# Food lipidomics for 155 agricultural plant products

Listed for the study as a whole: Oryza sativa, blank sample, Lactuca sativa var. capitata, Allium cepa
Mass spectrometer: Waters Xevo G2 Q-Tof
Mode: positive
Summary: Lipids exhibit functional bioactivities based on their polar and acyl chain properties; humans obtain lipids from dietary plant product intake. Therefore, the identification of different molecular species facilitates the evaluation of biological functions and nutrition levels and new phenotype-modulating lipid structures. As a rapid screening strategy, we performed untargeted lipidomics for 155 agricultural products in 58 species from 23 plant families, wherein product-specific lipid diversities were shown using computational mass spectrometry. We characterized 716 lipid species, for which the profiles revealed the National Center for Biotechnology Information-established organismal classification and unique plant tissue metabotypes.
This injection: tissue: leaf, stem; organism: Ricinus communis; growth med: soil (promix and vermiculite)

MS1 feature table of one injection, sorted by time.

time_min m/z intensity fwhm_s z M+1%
5.86 392.284 6.5e2 13 - -
5.86 804.662 6.0e2 11 - -
5.86 715.512 5.3e2 39 - -
5.89 903.571 6.1e2 11 - -
5.91 391.287 1.6e3 20 - -
5.91 763.611 1.5e3 6 - -
5.91 763.672 1.4e3 25 - -
5.91 963.728 1.2e3 8 - -
5.91 170.131 1.2e3 19 - -
5.91 837.638 4.1e2 15 - -
5.93 1000.772 1.0e3 12 - -
5.93 838.697 8.7e2 13 - -
5.93 605.551 6.7e2 8 - -
5.93 111.094 4.1e2 17 - -
5.93 167.033 3.9e2 21 - -
5.93 839.746 3.1e2 16 - -
5.96 887.504 1.2e3 17 - -
5.96 839.688 8.3e2 21 - -
5.96 407.362 6.8e2 22 - -
5.96 836.648 4.3e2 13 - -
5.96 175.149 3.2e2 17 - -
6.00 551.425 1.7e3 10 - -
6.00 1002.778 1.1e3 13 - -
6.00 149.025 1.0e3 24 - -
6.00 924.720 9.1e2 9 - -
6.00 688.483 7.7e2 23 - -
6.00 611.482 7.6e2 9 - -
6.00 327.305 5.1e2 13 - -
6.00 673.476 4.8e2 23 - -
6.03 529.402 1.7e3 13 - -
6.03 665.529 1.6e3 10 - -
6.03 597.538 1.5e3 9 - -
6.03 339.305 1.3e3 26 - -
6.03 898.719 1.2e3 26 - -
6.03 203.179 1.1e3 11 - -
6.03 177.167 8.5e2 29 - -
6.03 475.427 8.3e2 13 - -
6.03 243.213 7.5e2 11 - -
6.03 191.108 7.3e2 10 - -
6.03 135.119 7.0e2 29 - -
6.03 875.516 6.0e2 15 - -
6.03 325.293 5.8e2 25 - -
6.03 297.258 5.7e2 15 - -
6.03 205.197 5.3e2 29 - -
6.03 889.589 3.6e2 17 - -
6.07 1029.782 8.8e2 13 - -
6.07 363.269 8.6e2 21 - -
6.07 121.101 4.4e2 13 - -
6.11 593.275 2.0e3 13 - -
6.11 189.165 1.5e3 15 - -
6.11 149.133 1.1e3 15 - -
6.11 163.151 5.3e2 29 - -
6.11 942.744 3.2e2 14 - -
6.11 245.230 2.9e2 16 - -
6.14 716.518 1.2e3 21 - -
6.14 217.198 1.1e3 15 - -
6.14 873.747 7.7e2 8 - -
6.18 1014.855 1.8e3 15 - -
6.18 837.658 1.6e3 15 - -
6.18 868.713 1.2e3 17 - -
6.18 543.487 1.2e3 6 - -
6.18 718.533 5.3e2 26 - -
6.18 873.031 2.9e2 21 - -
6.21 732.666 2.0e3 11 - -
6.21 838.666 1.7e3 15 - -
6.21 165.128 1.3e3 13 - -
6.21 688.495 1.2e3 12 - -
6.21 759.574 1.0e3 26 - -
6.21 982.775 5.4e2 9 1 80
6.21 941.737 4.8e2 21 - -
6.21 551.431 4.0e2 16 - -
6.25 766.689 1.9e3 12 - -
6.25 690.501 1.8e3 24 - -
6.25 925.752 1.7e3 8 - -
6.25 870.708 1.2e3 15 - -
6.25 535.434 7.7e2 26 1 49
6.25 818.735 4.3e2 16 - -
6.29 575.496 1.3e3 15 - -
6.29 968.773 6.7e2 30 - -
6.29 718.540 5.1e2 15 - -
6.29 1444.927 3.9e2 8 - -
6.29 764.691 3.8e2 8 - -
6.32 951.759 1.6e3 8 - -
6.32 578.561 8.6e2 8 - -
6.32 780.546 6.5e2 17 - -
6.32 885.726 4.3e2 17 - -
6.32 763.592 3.4e2 15 - -
6.35 1035.742 1.2e3 11 - -
6.35 760.576 9.3e2 27 - -
6.38 632.597 1.2e3 8 - -
6.38 734.660 1.2e3 9 - -
6.38 871.793 6.6e2 7 - -
6.38 883.717 5.1e2 11 - -
6.38 978.801 4.9e2 15 - -
6.38 814.634 4.1e2 16 - -
6.38 715.500 4.0e2 19 - -
6.38 909.737 3.3e2 6 - -
6.40 1025.792 9.7e2 12 - -
6.40 691.503 4.1e2 10 - -
6.40 841.724 4.0e2 11 - -
6.42 1025.804 1.3e3 7 - -
6.42 1061.760 1.3e3 6 - -
6.42 725.676 1.1e3 4 - -
6.42 909.817 1.0e3 9 - -
6.42 832.242 9.5e2 6 - -
6.42 338.348 6.8e2 11 - -
6.44 910.824 1.2e3 10 - -
6.44 943.746 7.2e2 9 - -
6.44 409.382 4.7e2 11 - -
6.44 886.739 4.5e2 15 - -
6.44 889.512 4.2e2 8 - -
6.44 957.648 3.9e2 8 - -
6.45 833.744 1.3e3 9 - -
6.45 581.435 1.0e3 10 1 20
6.45 392.285 6.1e2 14 - -
6.45 688.485 5.7e2 10 1 50
6.45 870.691 5.1e2 10 - -
6.45 797.673 4.8e2 6 - -
6.45 874.766 4.2e2 8 - -
6.45 887.536 4.1e2 4 - -
6.45 217.198 3.5e2 4 - -
6.45 717.661 3.4e2 9 - -
6.45 125.109 3.1e2 22 - -
6.47 765.683 1.2e3 11 - -
6.47 847.714 9.9e2 7 - -
6.47 748.682 8.3e2 7 - -
6.48 743.657 1.6e3 5 - -
6.48 730.659 9.4e2 6 - -
6.48 692.510 6.8e2 6 - -
6.50 758.566 2.0e3 11 - -
6.50 907.736 1.2e3 6 - -
6.50 147.932 1.2e3 59 - -
6.50 1445.951 1.1e3 9 1 86
6.50 1042.893 9.7e2 6 1 55
6.50 111.093 4.6e2 11 - -
6.50 933.720 3.2e2 7 - -
6.52 391.284 1.7e3 39 - -
6.52 749.618 1.4e3 4 1 65
6.52 646.592 1.3e3 6 - -
6.52 683.601 1.3e3 7 - -
6.52 763.602 1.1e3 8 1 55
6.52 859.686 9.9e2 7 - -
6.52 934.762 7.5e2 8 - -
6.52 191.182 3.2e2 8 - -
6.52 888.758 3.0e2 8 - -
6.54 765.613 1.7e3 8 1 69
6.54 747.600 1.5e3 8 - -
6.54 772.273 1.4e3 4 - -
6.54 927.755 1.4e3 7 - -
6.54 149.024 8.9e2 30 - -
6.54 829.711 8.8e2 6 - -
6.54 773.266 8.1e2 5 - -
6.54 873.752 5.6e2 5 - -
6.54 1468.950 4.9e2 6 - -
6.54 1467.921 4.1e2 2 - -
6.54 536.431 3.5e2 6 - -
6.54 1051.803 3.3e2 6 - -
6.55 872.728 9.2e2 10 - -
6.55 928.774 7.8e2 6 - -
6.55 944.802 6.7e2 6 - -
6.55 774.256 6.5e2 4 - -
6.55 695.647 6.2e2 6 - -
6.55 933.765 6.1e2 7 - -
6.55 1309.988 5.8e2 3 - -
6.55 788.616 4.9e2 16 - -
6.55 575.513 4.5e2 8 - -
6.55 907.516 4.1e2 10 - -
6.55 894.683 3.8e2 5 - -
6.55 757.556 3.5e2 11 - -
6.55 1314.943 3.4e2 4 - -
6.55 810.670 3.4e2 9 - -
6.55 717.520 2.9e2 9 - -
6.56 816.753 1.4e3 3 1 29
6.56 933.746 1.1e3 3 - -
6.56 896.708 9.0e2 7 - -
6.56 821.653 6.4e2 7 - -
6.56 761.581 5.2e2 3 - -
6.56 967.761 4.9e2 9 - -
6.56 892.531 4.5e2 11 - -
6.56 945.791 4.3e2 5 - -
6.56 830.727 3.9e2 6 - -
6.57 581.581 1.1e3 5 - -
6.57 898.712 6.8e2 4 - -
6.57 1445.979 5.5e2 4 - -
6.57 188.962 4.1e2 5 - -
6.58 857.693 1.5e3 3 - -
6.58 630.578 1.1e3 5 - -
6.58 507.512 9.7e2 4 - -
6.58 589.521 7.1e2 4 - -
6.58 786.608 6.9e2 5 - -
6.58 824.673 6.8e2 12 - -
6.58 169.129 5.3e2 11 - -
6.58 886.795 2.9e2 7 - -
6.59 885.759 1.1e3 4 - -
6.59 524.542 5.8e2 4 - -
6.59 844.679 5.6e2 10 - -
6.59 718.525 3.2e2 9 - -
6.59 798.694 3.0e2 5 - -
6.60 897.709 7.1e2 9 - -
6.60 781.553 4.4e2 5 - -
6.60 755.735 3.1e2 7 - -
6.61 726.698 1.4e3 5 - -
6.61 823.670 1.3e3 7 - -
6.61 759.566 7.5e2 15 - -
6.61 1052.851 6.6e2 5 - -
6.61 780.537 6.3e2 9 - -
6.61 786.586 5.6e2 5 1 70
6.61 167.033 5.1e2 14 - -
6.61 1042.873 5.0e2 5 1 69
6.61 1038.746 4.9e2 4 - -
6.61 885.551 4.1e2 6 - -
6.61 750.623 3.8e2 3 - -
6.61 885.724 3.8e2 8 - -
6.61 914.777 3.7e2 6 - -
6.61 814.705 3.1e2 8 - -
6.62 726.687 1.6e3 6 1 64
6.62 824.689 1.2e3 6 - -
6.62 397.383 1.1e3 5 - -
6.62 759.583 5.7e2 13 - -
6.62 171.150 4.7e2 6 - -
6.62 909.795 3.8e2 6 - -
6.63 169.134 8.1e2 14 - -
6.63 1000.789 5.0e2 4 - -
6.63 846.684 4.7e2 4 - -
6.63 713.497 3.8e2 5 - -
6.63 798.719 3.0e2 5 - -
6.64 865.679 1.3e3 6 1 76
6.64 1463.958 9.5e2 3 - -
6.64 517.494 6.6e2 7 - -
6.64 778.528 4.3e2 8 - -
6.65 782.566 8.4e2 27 - -
6.65 688.493 6.2e2 4 - -
6.65 1056.894 3.2e2 3 - -
6.66 730.648 5.4e2 8 - -
6.66 801.737 5.3e2 5 - -
6.66 171.148 4.4e2 8 - -
6.66 888.761 3.7e2 8 - -
6.66 785.663 3.7e2 4 - -
6.66 715.498 3.7e2 3 - -
6.66 785.581 3.2e2 5 - -
6.67 749.614 8.8e2 6 - -
6.67 1026.837 5.5e2 7 - -
6.67 800.724 5.0e2 4 - -
6.67 129.103 4.6e2 3 - -
6.67 739.705 3.9e2 4 - -
6.68 874.587 4.9e2 5 - -
6.68 942.763 4.1e2 6 - -
6.68 698.638 1.0e3 2 - -
6.68 1063.784 6.1e2 5 - -
6.68 1027.819 5.6e2 4 - -
6.69 758.575 1.6e3 3 - -
6.69 929.616 9.8e2 2 - -
6.69 688.479 5.5e2 5 - -
6.70 1063.796 4.9e2 4 - -
6.70 691.523 4.0e2 3 - -
6.70 425.378 3.1e2 4 - -
6.70 740.694 2.8e2 3 - -
6.70 836.701 2.8e2 3 - -
6.70 893.546 1.4e3 12 - -
6.70 188.959 1.2e3 13 - -
6.70 942.752 3.2e2 2 - -
6.70 872.697 2.9e2 3 - -
6.70 931.618 2.8e2 2 - -
6.71 1059.825 1.9e3 7 - -
6.71 1463.992 8.6e2 4 - -
6.71 886.723 7.4e2 5 - -
6.71 910.754 6.6e2 6 - -
6.71 716.510 6.5e2 3 - -
6.71 885.753 6.4e2 3 - -
6.71 646.614 5.9e2 3 - -
6.71 700.634 5.8e2 4 - -
6.71 954.784 5.4e2 5 - -
6.71 784.568 4.2e2 6 - -
6.71 894.515 3.9e2 7 - -
6.71 581.565 3.4e2 5 - -
6.71 909.811 3.4e2 2 - -
6.71 171.153 3.3e2 4 - -
6.71 925.804 2.8e2 3 - -
6.71 884.722 9.4e2 5 - -
6.71 894.536 7.1e2 3 - -
6.71 884.789 6.8e2 2 1 69
6.71 929.773 6.2e2 2 - -
6.71 1060.805 5.9e2 1 - -
6.71 114.092 5.2e2 4 - -
6.71 930.628 4.7e2 3 - -
6.71 697.478 3.6e2 6 - -
6.71 888.780 2.8e2 5 - -
6.72 886.742 1.1e3 5 - -
6.72 816.741 9.2e2 4 - -
6.72 884.735 8.5e2 6 - -
6.72 1469.950 8.5e2 8 1 64
6.72 780.552 7.0e2 6 - -
6.72 1365.008 6.2e2 4 1 61
6.72 1467.976 5.7e2 3 - -
6.72 973.628 5.1e2 6 - -
6.72 1064.793 4.3e2 2 - -
6.72 908.510 4.3e2 4 - -
6.72 1447.953 1.4e3 4 1 103
6.72 149.025 8.0e2 6 - -
6.72 688.502 4.9e2 4 - -
6.72 1439.994 4.8e2 5 - -
6.72 892.540 3.5e2 10 - -
6.72 338.339 3.2e2 7 - -
6.72 846.688 3.1e2 3 - -
6.72 1369.958 3.0e2 2 - -
6.73 766.656 6.8e2 4 - -
6.73 882.674 5.8e2 3 - -
6.73 896.702 5.3e2 3 - -
6.73 581.555 4.9e2 3 - -
6.73 842.722 4.7e2 4 - -
6.73 868.787 4.6e2 5 - -
6.73 1102.830 4.1e2 2 - -
6.73 788.613 3.3e2 14 - -
6.73 967.762 3.1e2 2 - -
6.73 817.755 3.0e2 3 - -
6.73 926.817 2.8e2 2 - -
6.73 756.554 1.1e3 27 - -
6.73 882.719 1.1e3 5 - -
6.73 169.132 7.1e2 16 - -
6.73 784.584 6.9e2 13 - -
6.73 887.757 5.7e2 3 - -
6.73 1060.839 5.5e2 4 - -
6.73 911.744 4.7e2 4 - -
6.73 871.700 4.4e2 6 - -
6.73 1438.961 4.3e2 5 - -
6.74 758.568 1.4e3 7 1 48
6.74 883.737 1.3e3 4 - -
6.74 786.592 4.9e2 9 - -
6.74 885.732 3.8e2 4 - -
6.74 1471.954 3.8e2 7 - -
6.74 757.525 3.3e2 2 - -
6.75 716.526 1.1e3 2 - -
6.75 720.642 9.5e2 4 - -
6.76 706.630 1.2e3 4 - -
6.76 688.489 8.0e2 11 - -
6.76 802.738 6.4e2 12 - -
6.76 659.614 4.0e2 3 - -
6.76 183.146 3.9e2 14 - -
6.78 1447.970 1.7e3 7 - -
6.78 909.745 8.4e2 9 - -
6.78 121.099 6.6e2 11 - -
6.78 786.710 5.3e2 9 - -
6.78 279.159 3.7e2 11 - -
6.78 874.575 3.4e2 14 - -
6.81 353.319 1.9e3 7 - -
6.81 407.365 1.9e3 8 - -
6.81 716.962 1.8e3 7 - -
6.81 123.117 1.7e3 8 - -
6.81 750.616 1.7e3 10 - -
6.81 299.275 1.7e3 7 - -
6.81 313.288 1.7e3 8 - -
6.81 147.119 1.4e3 6 - -
6.81 393.346 1.4e3 7 - -
6.81 600.551 1.4e3 8 - -
6.81 690.503 1.3e3 27 - -
6.81 243.210 1.2e3 8 - -
6.81 532.498 1.1e3 7 - -
6.81 151.149 9.8e2 9 - -
6.81 397.381 8.4e2 7 - -
6.81 894.552 5.3e2 16 - -
6.81 1468.973 3.1e2 12 - -
6.84 545.508 1.5e3 8 - -
6.84 714.501 1.2e3 11 - -
6.84 910.744 9.5e2 15 - -
6.84 718.524 9.3e2 9 - -
6.84 427.375 8.8e2 12 - -
6.84 125.108 7.7e2 10 - -
6.84 688.497 6.3e2 11 1 50
6.84 586.555 5.6e2 7 - -
6.84 274.263 5.5e2 7 - -
6.84 111.093 5.2e2 18 - -
6.84 692.502 4.4e2 13 - -
6.84 1052.863 3.6e2 7 - -
6.84 693.448 3.4e2 10 - -
6.87 1039.778 8.4e2 5 - -
6.87 829.710 4.7e2 8 - -
6.87 761.639 4.7e2 8 - -
6.90 760.591 7.4e2 15 - -
6.90 757.559 5.6e2 32 - -
6.90 868.792 5.6e2 8 - -
6.90 855.511 4.4e2 11 - -
6.90 338.342 4.4e2 6 - -
6.92 893.516 1.1e3 6 - -
6.92 1337.016 4.1e2 5 1 116
6.92 677.604 3.6e2 9 - -
6.93 169.135 9.1e2 11 - -
6.93 754.668 5.0e2 5 - -
6.93 895.534 4.7e2 5 - -
6.93 868.626 3.2e2 5 - -
6.95 750.606 6.9e2 7 - -
6.95 760.579 4.9e2 9 - -
6.95 486.758 3.9e2 6 - -
6.95 535.432 1.8e3 8 - -
6.95 1468.993 1.8e3 2 - -
6.95 893.533 1.1e3 19 - -
6.95 151.123 5.2e2 7 - -
6.95 718.543 4.3e2 9 - -
6.95 551.425 3.0e2 2 - -
6.96 1060.838 1.3e3 6 - -
6.96 392.287 7.9e2 14 - -
